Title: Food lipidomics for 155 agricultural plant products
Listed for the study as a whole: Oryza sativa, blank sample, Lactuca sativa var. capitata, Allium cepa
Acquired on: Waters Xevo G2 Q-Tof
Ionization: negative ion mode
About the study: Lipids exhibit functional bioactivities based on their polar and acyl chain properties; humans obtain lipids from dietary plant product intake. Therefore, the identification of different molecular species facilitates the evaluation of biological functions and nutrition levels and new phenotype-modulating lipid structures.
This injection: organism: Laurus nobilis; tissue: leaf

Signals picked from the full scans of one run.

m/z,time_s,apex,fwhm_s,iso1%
159.977,360,3.7e2,3,-
978.742,360,5.5e2,5,-
1440.896,360,3.7e2,1,-
544.474,360,2.9e2,2,-
674.488,360,4.1e2,8,-
111.006,360,3.2e2,2,-
698.480,360,2.3e2,4,-
255.823,360,2.1e2,5,-
180.858,361,6.3e2,1,-
839.627,361,3.3e2,5,-
1032.738,361,2.5e2,3,-
155.869,361,1.9e2,3,-
858.650,361,8.6e2,3,-
835.623,361,5.7e2,5,-
699.504,361,4.4e2,3,-
121.041,361,2.2e2,2,-
1056.731,361,2.2e2,1,-
697.478,361,5.6e2,5,-
691.432,361,4.2e2,8,-
159.975,361,3.0e2,3,-
771.437,361,2.8e2,2,-
828.625,361,2.7e2,2,-
182.837,361,2.0e2,2,-
846.644,361,7.8e2,2,-
1041.758,361,6.1e2,4,-
847.628,361,6.0e2,2,-
589.479,361,4.9e2,6,-
320.716,361,4.7e2,4,-
841.645,362,6.6e2,3,-
1042.738,362,4.9e2,3,-
1007.757,362,3.1e2,2,-
134.039,362,3.1e2,3,-
1059.758,362,2.7e2,3,-
1439.916,362,2.5e2,3,-
876.643,362,2.5e2,2,-
672.472,362,7.0e2,2,-
601.520,362,3.0e2,3,-
859.646,363,3.8e2,2,-
221.845,363,4.8e2,3,-
779.594,363,4.1e2,3,-
322.713,363,4.0e2,3,-
938.524,363,3.6e2,1,-
1007.713,363,2.2e2,2,-
142.885,363,6.9e2,1,-
983.723,363,2.3e2,3,-
755.423,363,2.1e2,3,-
543.483,363,2.4e2,1,-
1009.810,363,2.4e2,1,-
144.883,364,4.0e2,9,-
831.608,364,4.0e2,2,-
698.488,364,2.5e2,6,-
197.809,364,7.3e2,14,-
937.547,364,6.5e2,4,-
748.620,364,3.8e2,4,36
1055.745,364,3.7e2,2,-
803.596,364,2.5e2,5,-
811.622,365,8.4e2,5,-
195.810,365,7.5e2,9,-
747.607,365,6.6e2,5,-
199.802,365,4.2e2,5,-
801.584,365,3.6e2,4,-
833.658,365,3.4e2,2,-
694.463,365,3.2e2,3,-
219.844,365,2.7e2,12,-
430.632,365,2.5e2,3,-
153.871,365,1.9e2,4,-
800.560,365,2.0e2,2,-
937.530,365,5.2e2,5,-
694.444,365,4.5e2,4,-
928.506,365,3.1e2,4,-
814.632,365,3.0e2,8,-
1076.747,365,2.0e2,4,-
702.625,366,6.9e2,4,-
812.623,366,4.5e2,5,-
730.652,366,3.4e2,2,-
954.523,366,2.2e2,4,-
1057.746,366,5.5e2,5,-
255.826,366,3.4e2,3,-
1098.747,367,8.1e2,6,77
729.632,367,3.8e2,6,-
191.017,367,3.4e2,6,-
1195.738,368,3.4e2,4,-
1196.717,368,2.5e2,5,-
647.459,368,2.5e2,4,-
144.058,368,2.1e2,5,-
938.536,369,4.0e2,15,-
1059.754,369,4.0e2,5,-
1074.731,369,3.5e2,2,-
1134.733,369,3.3e2,3,-
724.633,370,3.4e2,3,-
1049.710,370,3.0e2,5,-
159.979,371,2.6e2,12,-
877.648,372,6.5e2,5,-
424.425,372,4.8e2,4,-
1073.752,372,4.0e2,5,-
322.715,372,2.6e2,7,-
423.430,373,7.6e2,4,-
1084.768,373,6.0e2,7,-
144.882,373,3.9e2,3,-
1100.753,373,3.4e2,4,-
